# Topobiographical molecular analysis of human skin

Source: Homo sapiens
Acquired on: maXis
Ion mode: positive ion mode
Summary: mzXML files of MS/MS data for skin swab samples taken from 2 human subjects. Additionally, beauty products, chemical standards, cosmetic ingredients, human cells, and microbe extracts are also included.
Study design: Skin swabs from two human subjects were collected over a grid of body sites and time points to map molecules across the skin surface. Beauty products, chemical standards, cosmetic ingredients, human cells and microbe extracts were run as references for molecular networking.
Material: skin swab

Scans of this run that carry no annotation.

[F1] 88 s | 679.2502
idx	ProductMz	I(rel) [%]
1	233.0749	4
2	277.0084	4
3	327.0048	6
4	337.1041	21
5	338.1061	6
6	359.2494	5
7	365.1340	100
8	366.1367	17
9	498.2436	6
10	585.5216	4

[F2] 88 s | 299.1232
idx	ProductMz	I(rel) [%]
1	105.0320	16
2	123.0447	6
3	177.0887	100
4	183.0948	7
5	213.1534	5
6	234.0228	5
7	239.2351	7
8	257.2480	34
9	258.2500	8
10	275.2534	6

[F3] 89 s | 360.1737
idx	ProductMz	I(rel) [%]
1	105.0324	43
2	106.0359	8
3	121.0977	8
4	135.0467	6
5	163.0737	100
6	164.0775	23
7	177.0902	7
8	211.1466	6
9	321.1094	13
10	331.2122	7

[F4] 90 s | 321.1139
idx	ProductMz	I(rel) [%]
1	131.9685	65
2	171.0969	100
3	178.0972	100
4	180.0968	59
5	208.1241	68
6	251.1597	62
7	257.0926	73
8	292.1191	73
9	304.0570	68
10	313.2042	62

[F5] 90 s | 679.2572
idx	ProductMz	I(rel) [%]
1	276.8264	6
2	337.1023	63
3	338.1075	12
4	339.1102	7
5	365.0835	7
6	365.1341	100
7	366.1373	23
8	367.1422	9
9	638.3201	8
10	652.0457	8

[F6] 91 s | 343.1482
idx	ProductMz	I(rel) [%]
1	105.0328	58
2	106.0364	13
3	163.0745	100
4	164.0775	15
5	183.0966	7
6	274.1272	7
7	317.0829	5
8	327.0815	6
9	341.0992	5
10	341.1506	5

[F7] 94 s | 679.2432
idx	ProductMz	I(rel) [%]
1	335.8505	7
2	337.1014	75
3	337.2109	6
4	338.1054	15
5	362.1379	9
6	365.1353	100
7	366.1392	34
8	367.1405	12
9	421.8796	7
10	445.2211	7

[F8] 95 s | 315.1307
idx	ProductMz	I(rel) [%]
1	105.0326	57
2	149.0598	100
3	150.0641	10
4	177.0896	93
5	178.0971	5
6	245.8755	6
7	252.2415	6
8	253.2561	5
9	313.1656	13
10	313.3308	5

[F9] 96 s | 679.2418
idx	ProductMz	I(rel) [%]
1	196.8820	6
2	337.1029	52
3	338.1073	9
4	339.1043	6
5	365.1349	100
6	366.1376	30
7	367.1428	8
8	385.2370	7
9	546.9151	6
10	652.0509	7

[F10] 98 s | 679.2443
idx	ProductMz	I(rel) [%]
1	151.9977	8
2	219.0128	7
3	337.1036	88
4	338.1050	27
5	339.1082	7
6	340.1305	7
7	365.1364	100
8	366.1352	42
9	524.0959	7
10	595.0283	8

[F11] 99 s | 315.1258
idx	ProductMz	I(rel) [%]
1	105.0313	71
2	110.0550	4
3	148.1109	4
4	149.0588	100
5	150.0619	18
6	151.1630	4
7	177.0896	53
8	178.0904	7
9	282.1043	5
10	313.0530	5

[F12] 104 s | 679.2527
idx	ProductMz	I(rel) [%]
1	163.0753	4
2	177.0945	4
3	273.1109	4
4	337.1035	45
5	338.1060	15
6	365.1342	100
7	366.1388	20
8	385.2290	6
9	391.0533	4
10	584.5461	4

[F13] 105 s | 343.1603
idx	ProductMz	I(rel) [%]
1	105.0325	66
2	106.0393	10
3	107.0412	7
4	163.0737	100
5	164.0793	25
6	170.0049	6
7	171.1084	7
8	300.0798	8
9	318.0289	7
10	341.2754	8

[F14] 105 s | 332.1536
idx	ProductMz	I(rel) [%]
1	105.0328	28
2	137.0593	10
3	149.0582	100
4	150.0624	19
5	182.1571	6
6	190.9932	5
7	198.0684	6
8	245.0843	5
9	260.0369	5
10	262.0445	6

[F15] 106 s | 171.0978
idx	ProductMz	I(rel) [%]
1	103.0416	10
2	112.9521	9
3	125.0589	9
4	126.0614	8
5	130.0457	9
6	141.0544	31
7	148.0190	8
8	155.0696	9
9	169.0476	19
10	171.0985	100

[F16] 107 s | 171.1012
idx	ProductMz	I(rel) [%]
1	109.0271	11
2	123.0765	9
3	126.0347	9
4	132.0059	9
5	137.0596	14
6	141.0536	29
7	141.0922	9
8	164.0773	10
9	169.0460	13
10	171.0982	100

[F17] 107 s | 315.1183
idx	ProductMz	I(rel) [%]
1	105.0332	31
2	116.0730	6
3	123.0461	6
4	129.9935	6
5	149.0582	100
6	150.0613	19
7	177.0896	70
8	178.0920	6
9	230.0224	8
10	313.1541	12

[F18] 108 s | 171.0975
idx	ProductMz	I(rel) [%]
1	109.0998	8
2	111.0396	8
3	125.0599	9
4	141.0537	13
5	141.0733	6
6	142.0574	7
7	153.0240	7
8	155.0678	9
9	169.0464	8
10	171.0989	100

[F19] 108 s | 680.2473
idx	ProductMz	I(rel) [%]
1	183.0356	7
2	337.1030	28
3	338.1068	15
4	339.1096	5
5	365.1342	100
6	366.1378	21
7	367.1322	7
8	401.0875	6
9	492.9370	5
10	671.4802	6

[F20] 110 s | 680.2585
idx	ProductMz	I(rel) [%]
1	177.0971	4
2	178.0934	6
3	234.9665	5
4	337.1032	52
5	338.1051	11
6	365.1342	100
7	366.1345	18
8	415.8534	5
9	478.0431	4
10	528.4750	5

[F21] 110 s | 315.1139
idx	ProductMz	I(rel) [%]
1	105.0325	38
2	123.0461	6
3	149.0592	100
4	150.0627	10
5	177.0881	67
6	178.0932	8
7	281.1333	6
8	283.0332	6
9	313.1591	10
10	313.1971	7

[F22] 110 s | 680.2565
idx	ProductMz	I(rel) [%]
1	171.0251	5
2	311.1351	5
3	337.1015	52
4	338.1060	6
5	365.1344	100
6	366.1365	20
7	381.1077	5
8	499.0959	5
9	596.4451	6
10	659.6114	5

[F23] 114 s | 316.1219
idx	ProductMz	I(rel) [%]
1	105.0332	39
2	106.0366	7
3	149.0580	100
4	150.0613	11
5	170.9447	7
6	171.0970	29
7	177.0898	38
8	178.0926	20
9	212.7675	6
10	281.0967	7

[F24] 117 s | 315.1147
idx	ProductMz	I(rel) [%]
1	91.0512	5
2	105.0326	31
3	106.0356	7
4	123.0413	11
5	149.0579	100
6	150.0625	11
7	177.0898	42
8	178.0965	5
9	197.0384	5
10	264.1025	5

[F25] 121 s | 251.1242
idx	ProductMz	I(rel) [%]
1	114.9811	6
2	117.9959	6
3	160.0581	6
4	176.0353	6
5	191.0894	6
6	192.1132	6
7	221.0434	9
8	223.0515	7
9	249.0438	6
10	251.1245	100

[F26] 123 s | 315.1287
idx	ProductMz	I(rel) [%]
1	105.0327	38
2	106.0376	7
3	149.0588	100
4	150.0603	16
5	153.0904	6
6	177.0898	59
7	177.1263	13
8	178.0917	11
9	235.2471	7
10	313.1532	13

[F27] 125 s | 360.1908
idx	ProductMz	I(rel) [%]
1	105.0336	37
2	137.0991	8
3	149.0244	7
4	163.0741	100
5	164.0785	13
6	177.0952	11
7	247.1397	9
8	249.0186	7
9	321.1108	7
10	358.1875	7

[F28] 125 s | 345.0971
idx	ProductMz	I(rel) [%]
1	105.0324	63
2	110.0334	8
3	163.0743	100
4	164.0794	22
5	185.0795	44
6	186.0838	11
7	193.0451	8
8	198.0750	7
9	211.0760	12
10	343.2616	9

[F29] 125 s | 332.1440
idx	ProductMz	I(rel) [%]
1	105.0329	28
2	137.0625	8
3	138.0576	7
4	149.0581	100
5	150.0622	11
6	167.0688	31
7	188.0591	8
8	189.0856	7
9	200.0863	8
10	209.1119	8

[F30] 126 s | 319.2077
idx	ProductMz	I(rel) [%]
1	105.0329	11
2	134.0343	5
3	171.0985	100
4	172.0996	13
5	179.0993	8
6	194.0548	5
7	221.1541	6
8	251.0903	11
9	282.1009	10
10	285.1947	5

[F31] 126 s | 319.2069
idx	ProductMz	I(rel) [%]
1	105.0314	6
2	171.0985	100
3	172.0984	12
4	177.0893	5
5	194.0582	5
6	197.0913	4
7	228.0937	4
8	259.0633	4
9	274.1371	4
10	277.0845	4

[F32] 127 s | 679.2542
idx	ProductMz	I(rel) [%]
1	148.0528	5
2	191.0701	5
3	224.2278	6
4	337.1040	54
5	338.1039	16
6	339.1083	8
7	365.1346	100
8	366.1389	15
9	514.1404	5
10	533.6341	5

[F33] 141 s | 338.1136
idx	ProductMz	I(rel) [%]
1	139.0733	94
2	150.9798	81
3	214.0484	74
4	227.1767	87
5	239.0988	77
6	263.1110	90
7	316.0537	77
8	322.2452	100
9	323.2574	81
10	336.3499	77

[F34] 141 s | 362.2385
idx	ProductMz	I(rel) [%]
1	105.0318	65
2	106.0357	13
3	124.0516	7
4	163.0735	100
5	164.0802	12
6	183.1029	6
7	243.0982	10
8	309.1746	9
9	321.1085	13
10	362.2375	53

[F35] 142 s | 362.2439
idx	ProductMz	I(rel) [%]
1	105.0319	35
2	106.0346	7
3	149.0949	6
4	159.0737	6
5	163.0744	100
6	164.0766	16
7	293.1123	8
8	309.8811	6
9	321.1049	9
10	362.2393	52

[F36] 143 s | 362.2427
idx	ProductMz	I(rel) [%]
1	102.0009	8
2	105.0338	30
3	106.0356	9
4	149.0245	11
5	163.0740	100
6	164.0771	12
7	322.1104	8
8	331.0042	9
9	347.1404	8
10	362.2379	91

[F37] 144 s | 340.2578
idx	ProductMz	I(rel) [%]
1	105.0327	69
2	114.0932	19
3	163.0732	87
4	181.0470	24
5	211.0947	12
6	227.1666	13
7	281.0502	10
8	322.2443	56
9	338.1057	45
10	340.2589	100

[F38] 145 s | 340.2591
idx	ProductMz	I(rel) [%]
1	105.0324	36
2	114.0908	9
3	163.0734	100
4	181.0462	23
5	209.1638	11
6	227.1724	14
7	320.1066	9
8	322.2509	85
9	338.1042	44
10	340.2571	99

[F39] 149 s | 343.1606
idx	ProductMz	I(rel) [%]
1	105.0318	58
2	113.0408	5
3	149.0943	6
4	163.0745	100
5	164.0775	19
6	181.0450	12
7	249.0061	6
8	325.0927	9
9	327.0867	7
10	341.1880	14

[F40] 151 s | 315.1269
idx	ProductMz	I(rel) [%]
1	105.0317	24
2	149.0583	100
3	150.0624	17
4	151.0343	12
5	177.0896	35
6	178.0939	10
7	225.0860	8
8	279.1384	11
9	280.1352	10
10	313.1628	13

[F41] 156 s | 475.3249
idx	ProductMz	I(rel) [%]
1	244.0987	6
2	251.1313	6
3	267.1639	11
4	290.0534	6
5	321.1138	6
6	329.1077	7
7	365.0873	6
8	415.2375	6
9	459.2805	7
10	475.3225	100

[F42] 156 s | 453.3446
idx	ProductMz	I(rel) [%]
1	96.0802	17
2	114.0901	14
3	153.0535	14
4	181.0476	12
5	209.0781	8
6	217.0899	8
7	267.1526	13
8	295.0978	10
9	435.3356	18
10	453.3417	100

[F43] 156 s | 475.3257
idx	ProductMz	I(rel) [%]
1	159.0761	4
2	177.1113	4
3	201.0464	3
4	220.9974	3
5	261.1248	4
6	267.1574	6
7	320.0957	4
8	346.6550	3
9	459.2781	8
10	475.3234	100

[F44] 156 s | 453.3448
idx	ProductMz	I(rel) [%]
1	113.1055	35
2	114.0905	100
3	123.0593	21
4	161.0455	20
5	181.0514	23
6	183.0544	20
7	209.1622	38
8	226.1909	21
9	237.1414	20
10	435.3285	63

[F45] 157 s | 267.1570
idx	ProductMz	I(rel) [%]
1	115.0512	13
2	117.0680	13
3	187.0762	19
4	189.0900	13
5	207.0963	18
6	209.1134	14
7	249.1111	100
8	250.1150	30
9	265.1380	27
10	267.1536	86

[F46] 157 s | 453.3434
idx	ProductMz	I(rel) [%]
1	114.0921	16
2	141.0095	6
3	164.1230	6
4	181.0480	9
5	182.0561	7
6	228.1739	6
7	279.1201	7
8	435.3283	20
9	436.3285	9
10	453.3414	100

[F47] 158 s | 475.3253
idx	ProductMz	I(rel) [%]
1	133.0850	11
2	159.0385	6
3	177.1093	7
4	188.0482	6
5	237.0863	9
6	267.1541	8
7	459.2751	12
8	460.2828	6
9	473.2476	6
10	475.3237	100

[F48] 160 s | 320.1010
idx	ProductMz	I(rel) [%]
1	98.9558	67
2	146.0972	57
3	159.0812	88
4	192.0939	79
5	265.0495	57
6	282.1744	55
7	283.1519	100
8	301.1623	62
9	312.0864	67
10	318.1913	55

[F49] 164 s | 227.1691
idx	ProductMz	I(rel) [%]
1	114.0907	76
2	127.1102	17
3	151.1144	18
4	175.0398	19
5	189.1240	24
6	192.0416	19
7	207.0639	100
8	208.0663	37
9	209.1529	49
10	211.0967	17

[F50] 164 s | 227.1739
idx	ProductMz	I(rel) [%]
1	114.0929	22
2	119.0493	16
3	192.0352	13
4	207.0639	100
5	208.0655	26
6	209.1533	44
7	210.1546	14
8	225.0789	15
9	225.1465	20
10	227.1731	76

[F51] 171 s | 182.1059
idx	ProductMz	I(rel) [%]
1	107.0694	11
2	141.9583	3
3	154.0742	6
4	163.1320	100
5	164.1363	10
6	182.1047	40

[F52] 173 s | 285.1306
idx	ProductMz	I(rel) [%]
1	115.0941	12
2	219.0876	10
3	225.1010	10
4	243.1740	9
5	250.1463	9
6	253.1456	9
7	274.7102	10
8	283.1405	9
9	283.1973	8
10	285.1313	100

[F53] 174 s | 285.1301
idx	ProductMz	I(rel) [%]
1	95.0496	8
2	103.0759	15
3	114.0906	14
4	125.0990	9
5	169.0677	8
6	185.1586	9
7	255.0969	14
8	265.1142	10
9	283.1157	10
10	285.1299	100

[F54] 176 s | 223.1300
idx	ProductMz	I(rel) [%]
1	94.0656	10
2	113.0565	9
3	121.0496	10
4	143.0282	9
5	177.0893	11
6	189.1294	12
7	198.0135	9
8	207.0991	9
9	214.1218	10
10	223.1284	100

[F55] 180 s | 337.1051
idx	ProductMz	I(rel) [%]
1	133.0832	4
2	177.0867	4
3	193.0651	4
4	193.1316	4
5	284.1559	5
6	291.1280	4
7	301.1624	5
8	317.1646	4
9	335.1844	10
10	337.1037	100

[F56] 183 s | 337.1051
idx	ProductMz	I(rel) [%]
1	182.0525	4
2	211.0455	4
3	211.1004	7
4	217.0284	4
5	223.0861	4
6	231.1092	5
7	239.0957	5
8	249.1410	4
9	335.1832	7
10	337.1030	100

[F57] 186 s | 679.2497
idx	ProductMz	I(rel) [%]
1	201.1197	6
2	337.1045	35
3	338.1064	9
4	344.1019	7
5	363.1714	7
6	365.1356	100
7	366.1358	18
8	367.2058	9
9	419.1412	7
10	521.1423	6

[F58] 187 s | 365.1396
idx	ProductMz	I(rel) [%]
1	149.0235	3
2	167.0651	2
3	197.1024	1
4	243.1029	3
5	309.1634	3
6	319.1040	2
7	326.2357	2
8	327.2376	2
9	363.1782	2
10	365.1354	100

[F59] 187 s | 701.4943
idx	ProductMz	I(rel) [%]
1	105.0319	8
2	169.0859	9
3	181.0491	9
4	188.0699	6
5	205.0441	6
6	343.1475	6
7	365.1349	11
8	683.4957	7
9	684.4819	8
10	701.4909	100

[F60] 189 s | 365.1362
idx	ProductMz	I(rel) [%]
1	105.0675	3
2	137.0549	2
3	151.0261	2
4	162.0677	2
5	193.0592	2
6	243.0996	5
7	285.0436	3
8	347.1512	2
9	363.1755	3
10	365.1351	100

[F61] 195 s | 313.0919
idx	ProductMz	I(rel) [%]
1	105.0336	45
2	143.0828	12
3	149.0590	100
4	150.0646	14
5	151.0381	31
6	177.0880	23
7	237.0872	14
8	272.0392	15
9	297.1456	13
10	311.1847	18

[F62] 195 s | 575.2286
idx	ProductMz	I(rel) [%]
1	233.0730	17
2	234.0958	9
3	263.1270	13
4	277.1473	8
5	338.1095	12
6	365.1361	100
7	366.1393	21
8	367.1467	11
9	367.2177	9
10	553.5372	8

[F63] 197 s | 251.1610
idx	ProductMz	I(rel) [%]
1	160.0480	16
2	171.1187	7
3	190.0738	7
4	198.1086	8
5	199.0639	7
6	203.1010	7
7	205.1576	8
8	241.1042	8
9	249.1415	29
10	251.1608	100

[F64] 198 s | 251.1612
idx	ProductMz	I(rel) [%]
1	168.0559	4
2	175.0736	3
3	182.0846	4
4	182.1114	4
5	189.0445	3
6	211.9764	3
7	232.0795	3
8	247.0814	5
9	249.1417	6
10	251.1606	100

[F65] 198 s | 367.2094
idx	ProductMz	I(rel) [%]
1	208.1017	4
2	249.1440	4
3	251.1230	15
4	252.1268	5
5	293.1344	4
6	309.1612	11
7	331.1811	4
8	365.1349	100
9	365.1857	11
10	367.2079	46

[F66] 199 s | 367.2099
idx	ProductMz	I(rel) [%]
1	251.1231	7
2	252.1270	5
3	291.1547	4
4	309.1667	5
5	365.1341	100
6	365.1892	9
7	367.2076	27

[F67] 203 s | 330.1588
idx	ProductMz	I(rel) [%]
1	105.0316	35
2	149.0587	100
3	167.1411	17
4	209.0679	21
5	210.0732	9
6	230.0475	12
7	232.0812	10
8	287.0932	11
9	289.1306	11
10	307.1425	20

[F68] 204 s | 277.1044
idx	ProductMz	I(rel) [%]
1	125.0945	7
2	127.9929	8
3	151.1068	8
4	161.0506	8
5	170.0283	7
6	183.1055	7
7	191.0575	8
8	244.0925	8
9	275.1230	7
10	277.1033	100

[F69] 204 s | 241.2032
idx	ProductMz	I(rel) [%]
1	128.0492	9
2	139.1084	9
3	165.1256	15
4	191.0591	12
5	201.1105	25
6	207.1048	11
7	211.0397	10
8	221.1147	20
9	239.1237	21
10	241.2015	100

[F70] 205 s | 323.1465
idx	ProductMz	I(rel) [%]
1	179.0977	6
2	205.1234	11
3	263.1237	11
4	271.2021	7
5	285.2723	11
6	287.1926	7
7	303.0737	6
8	321.1065	19
9	321.1706	13
10	323.1459	100

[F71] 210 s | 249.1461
idx	ProductMz	I(rel) [%]
1	96.9977	6
2	135.0720	7
3	139.0521	9
4	145.1017	7
5	191.0123	6
6	193.0483	7
7	220.0997	6
8	231.0848	6
9	247.0820	12
10	249.1442	100

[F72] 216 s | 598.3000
idx	ProductMz	I(rel) [%]
1	104.1058	12
2	120.0826	10
3	165.0916	11
4	184.0717	83
5	186.0768	11
6	225.0532	11
7	328.0555	11
8	547.1942	14
9	596.3528	20
10	598.3002	100

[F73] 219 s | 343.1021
idx	ProductMz	I(rel) [%]
1	105.0326	57
2	157.0665	8
3	163.0743	100
4	164.0780	13
5	181.0486	15
6	275.1917	10
7	291.1970	11
8	293.2008	8
9	309.2077	8
10	341.1971	11

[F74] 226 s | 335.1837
idx	ProductMz	I(rel) [%]
1	117.0066	14
2	120.0793	12
3	149.0579	15
4	150.0603	15
5	151.0589	11
6	167.0687	14
7	183.1459	13
8	257.1372	12
9	333.1618	18
10	335.1819	100

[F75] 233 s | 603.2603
idx	ProductMz	I(rel) [%]
1	261.1064	31
2	262.1089	5
3	365.1346	100
4	365.1846	8
5	366.1382	26
6	367.1392	7
7	433.2421	5
8	599.5667	6
9	600.1245	7
10	601.3156	5

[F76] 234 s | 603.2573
idx	ProductMz	I(rel) [%]
1	167.0728	5
2	215.0937	4
3	261.1059	13
4	262.1119	9
5	307.1466	5
6	323.0154	4
7	365.1344	100
8	365.1916	4
9	366.1374	25
10	367.1364	4

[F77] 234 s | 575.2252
idx	ProductMz	I(rel) [%]
1	131.0451	8
2	261.1071	21
3	262.1127	19
4	322.1228	9
5	335.1796	9
6	337.1035	100
7	338.1076	17
8	365.1313	23
9	409.1143	9
10	466.1596	8

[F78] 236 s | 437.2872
idx	ProductMz	I(rel) [%]
1	121.0583	7
2	149.0438	9
3	179.1003	8
4	209.1579	7
5	369.2359	7
6	419.2375	11
7	421.2608	8
8	435.2325	17
9	435.2713	16
10	437.2866	100

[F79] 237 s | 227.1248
idx	ProductMz	I(rel) [%]
1	105.0327	7
2	111.0814	6
3	123.0814	6
4	149.0582	7
5	151.1109	10
6	169.0833	5
7	175.1473	5
8	207.1371	7
9	209.1528	6
10	227.1246	100

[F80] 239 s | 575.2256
idx	ProductMz	I(rel) [%]
1	95.0844	7
2	215.0227	8
3	261.1070	73
4	262.1109	15
5	337.1034	100
6	338.1064	32
7	339.1055	7
8	340.0700	13
9	358.0785	16
10	523.3522	7

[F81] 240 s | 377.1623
idx	ProductMz	I(rel) [%]
1	99.0428	6
2	105.0320	10
3	178.9990	12
4	195.1200	7
5	209.0642	8
6	258.1000	100
7	290.1075	6
8	295.0810	14
9	352.0518	9
10	375.2469	6

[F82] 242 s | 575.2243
idx	ProductMz	I(rel) [%]
1	247.1523	6
2	261.1080	39
3	262.1154	14
4	337.1030	100
5	338.1046	33
6	340.0688	7
7	365.1374	7
8	485.7157	6
9	539.3508	6
10	573.3030	6

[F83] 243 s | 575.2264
idx	ProductMz	I(rel) [%]
1	120.0851	7
2	215.0228	8
3	261.1065	47
4	262.1132	16
5	313.0951	9
6	337.1027	100
7	338.1078	20
8	340.0641	9
9	341.0808	6
10	358.0758	24

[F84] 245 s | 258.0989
idx	ProductMz	I(rel) [%]
1	105.0327	26
2	106.0351	8
3	117.0897	11
4	163.0740	100
5	164.0780	21
6	239.1275	54
7	240.0558	5
8	240.1290	33
9	241.1311	5
10	258.1008	10

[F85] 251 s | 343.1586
idx	ProductMz	I(rel) [%]
1	105.0321	56
2	105.0736	6
3	153.0928	7
4	155.1004	6
5	163.0740	100
6	164.0768	10
7	238.1282	7
8	314.1548	6
9	321.1173	7
10	341.1951	7

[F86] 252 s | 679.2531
idx	ProductMz	I(rel) [%]
1	151.0398	8
2	265.1548	8
3	335.2094	9
4	337.1024	34
5	338.1062	18
6	365.1360	100
7	366.1378	30
8	404.4709	9
9	610.3586	10
10	677.3345	8

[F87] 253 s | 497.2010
idx	ProductMz	I(rel) [%]
1	225.1114	5
2	259.0924	100
3	260.0942	19
4	261.1097	56
5	262.1095	8
6	437.1743	5
7	481.2477	7
8	495.2416	6
9	495.3188	5
10	497.1985	31

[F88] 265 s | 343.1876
idx	ProductMz	I(rel) [%]
1	105.0328	29
2	106.0369	8
3	144.0142	9
4	163.0740	100
5	164.0771	12
6	195.1118	8
7	243.0986	19
8	307.1909	6
9	327.0757	6
10	343.1888	10

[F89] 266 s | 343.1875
idx	ProductMz	I(rel) [%]
1	105.0332	23
2	157.1228	5
3	161.0557	5
4	163.0742	100
5	164.0782	18
6	243.0960	7
7	281.2067	6
8	291.1877	6
9	293.2090	6
10	309.1994	5

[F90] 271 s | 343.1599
idx	ProductMz	I(rel) [%]
1	105.0322	62
2	129.0545	7
3	163.0735	100
4	164.0772	16
5	165.0872	6
6	235.1098	6
7	291.1934	11
8	311.1302	6
9	341.1725	6
10	343.1547	6

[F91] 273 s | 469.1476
idx	ProductMz	I(rel) [%]
1	137.0921	5
2	175.0079	5
3	232.1257	4
4	261.1072	12
5	433.2519	4
6	436.2805	4
7	466.2447	5
8	467.2144	5
9	467.2561	5
10	469.1453	100

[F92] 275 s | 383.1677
idx	ProductMz	I(rel) [%]
1	125.0922	12
2	289.1533	12
3	301.1552	16
4	321.1044	12
5	323.9558	12
6	365.1953	14
7	379.3050	13
8	381.1840	16
9	381.2379	14
10	383.1665	100

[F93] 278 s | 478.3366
idx	ProductMz	I(rel) [%]
1	139.0075	9
2	151.0676	10
3	190.1066	9
4	247.1396	9
5	316.2839	44
6	317.2872	13
7	341.2128	9
8	399.2577	10
9	441.2945	12
10	478.3353	100

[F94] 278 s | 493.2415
idx	ProductMz	I(rel) [%]
1	115.0556	9
2	119.0889	9
3	219.2040	9
4	231.0637	9
5	235.0840	9
6	300.0969	9
7	307.1835	13
8	459.2570	11
9	478.2733	9
10	493.2400	100

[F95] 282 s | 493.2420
idx	ProductMz	I(rel) [%]
1	159.0585	5
2	186.9972	5
3	211.1349	5
4	270.9925	5
5	328.1093	5
6	455.2617	5
7	473.3583	5
8	491.2539	5
9	491.2896	6
10	493.2411	100

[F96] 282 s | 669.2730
idx	ProductMz	I(rel) [%]
1	142.0739	16
2	143.0828	13
3	155.0844	12
4	185.1277	12
5	210.1971	11
6	316.2865	12
7	325.1916	12
8	401.2147	11
9	667.3475	17
10	669.2737	100

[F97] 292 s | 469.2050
idx	ProductMz	I(rel) [%]
1	133.1015	5
2	147.1165	8
3	188.1082	5
4	261.1058	11
5	409.1836	8
6	431.2263	5
7	435.2430	5
8	467.2183	8
9	467.2551	5
10	469.2027	100

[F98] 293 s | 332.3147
idx	ProductMz	I(rel) [%]
1	105.0341	34
2	149.0587	100
3	150.0633	13
4	171.1032	8
5	224.0997	10
6	235.0153	9
7	270.2746	22
8	294.2195	12
9	297.2350	9
10	332.3141	80

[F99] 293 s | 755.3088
idx	ProductMz	I(rel) [%]
1	129.0690	10
2	193.1084	16
3	195.1137	13
4	229.1216	13
5	275.0925	11
6	304.1505	10
7	422.2226	10
8	480.6941	10
9	752.3544	11
10	755.3052	100

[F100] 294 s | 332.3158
idx	ProductMz	I(rel) [%]
1	105.0328	20
2	109.0976	7
3	119.0821	6
4	149.0580	100
5	150.0605	9
6	169.1583	6
7	233.2266	10
8	243.1150	7
9	261.2167	9
10	332.3149	23

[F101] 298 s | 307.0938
idx	ProductMz	I(rel) [%]
1	127.1128	8
2	209.1608	9
3	229.1097	9
4	236.0803	9
5	239.0066	9
6	289.1763	13
7	291.1913	18
8	292.2577	12
9	305.1700	26
10	307.0934	100

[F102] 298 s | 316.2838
idx	ProductMz	I(rel) [%]
1	105.0337	31
2	149.0584	100
3	150.0616	29
4	177.0896	62
5	178.0926	14
6	268.2602	9
7	280.2628	11
8	298.2704	18
9	314.3395	11
10	316.2849	50

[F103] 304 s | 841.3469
idx	ProductMz	I(rel) [%]
1	108.0929	11
2	179.0857	10
3	199.1106	13
4	279.1681	13
5	329.2125	10
6	339.1597	15
7	444.9108	12
8	479.9449	11
9	837.3992	10
10	841.3432	100

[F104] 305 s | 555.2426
idx	ProductMz	I(rel) [%]
1	131.0847	16
2	145.0971	11
3	227.1275	12
4	261.1121	16
5	365.2319	10
6	471.8347	12
7	517.3010	11
8	553.2347	11
9	553.3421	18
10	555.2389	100

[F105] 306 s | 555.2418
idx	ProductMz	I(rel) [%]
1	117.0703	13
2	173.0933	11
3	227.1310	25
4	261.1094	11
5	295.1513	10
6	337.1046	9
7	351.2082	9
8	455.2384	10
9	519.3401	11
10	555.2375	100

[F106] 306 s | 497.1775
idx	ProductMz	I(rel) [%]
1	137.0968	7
2	183.1002	8
3	185.1226	7
4	261.1079	12
5	287.2365	7
6	349.1508	8
7	375.1388	7
8	400.1603	7
9	471.2776	8
10	497.1758	100

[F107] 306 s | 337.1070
idx	ProductMz	I(rel) [%]
1	107.0824	3
2	131.0474	3
3	139.1155	3
4	197.0439	3
5	221.1571	3
6	301.2106	3
7	303.1840	3
8	311.2229	3
9	335.2157	12
10	337.1037	100

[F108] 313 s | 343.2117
idx	ProductMz	I(rel) [%]
1	105.0309	41
2	125.0323	6
3	135.0768	7
4	163.0744	100
5	164.0739	22
6	227.1253	9
7	272.0050	6
8	276.1455	7
9	325.2005	10
10	343.2095	7

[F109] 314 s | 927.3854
idx	ProductMz	I(rel) [%]
1	169.0989	11
2	197.1332	11
3	247.9320	14
4	305.1872	18
5	365.2082	12
6	677.9719	12
7	679.9811	13
8	923.0120	64
9	924.0203	45
10	927.3825	100

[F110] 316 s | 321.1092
idx	ProductMz	I(rel) [%]
1	91.0530	4
2	127.0791	5
3	151.0701	8
4	153.0952	5
5	280.0975	4
6	281.1699	5
7	289.0722	4
8	297.0704	5
9	319.1838	6
10	321.1072	100

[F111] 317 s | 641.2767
idx	ProductMz	I(rel) [%]
1	128.0604	8
2	187.0680	9
3	193.0981	6
4	199.1451	10
5	335.2207	9
6	337.1066	7
7	365.1400	8
8	401.1949	8
9	581.2590	6
10	641.2784	100

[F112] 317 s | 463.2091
idx	ProductMz	I(rel) [%]
1	99.0468	7
2	165.0898	7
3	243.0971	100
4	244.1017	22
5	245.1016	8
6	287.1623	7
7	291.1651	7
8	303.1704	7
9	338.1959	9
10	442.1597	7

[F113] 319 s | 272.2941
idx	ProductMz	I(rel) [%]
1	97.0624	5
2	151.1434	5
3	158.9583	5
4	185.1207	4
5	221.0417	6
6	237.1873	7
7	247.1178	6
8	257.2476	5
9	270.3132	14
10	272.2946	100

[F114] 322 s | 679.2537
idx	ProductMz	I(rel) [%]
1	159.1213	5
2	163.1135	6
3	193.1258	5
4	227.1245	8
5	333.2432	5
6	337.1018	33
7	363.1734	7
8	365.1354	100
9	366.1388	25
10	367.1387	5

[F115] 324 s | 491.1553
idx	ProductMz	I(rel) [%]
1	105.0324	13
2	149.0594	14
3	267.0526	5
4	334.0956	100
5	335.0965	9
6	336.0927	3
7	371.0786	6
8	475.1059	16
9	476.1058	4

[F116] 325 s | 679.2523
idx	ProductMz	I(rel) [%]
1	208.1012	3
2	219.2189	3
3	337.1031	48
4	338.1093	10
5	365.1335	100
6	366.1385	26
7	367.1369	6
8	552.0041	3
9	615.3150	3
10	677.3769	4

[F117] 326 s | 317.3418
idx	ProductMz	I(rel) [%]
1	105.0325	27
2	106.0358	9
3	141.1607	3
4	149.0587	100
5	150.0611	19
6	151.0719	4
7	177.0894	17
8	254.2696	4
9	279.2267	3

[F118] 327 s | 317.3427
idx	ProductMz	I(rel) [%]
1	105.0322	46
2	121.0987	5
3	147.1155	6
4	149.0580	100
5	150.0616	17
6	151.1098	8
7	155.1060	5
8	177.0898	26
9	178.0901	10
10	253.2531	6
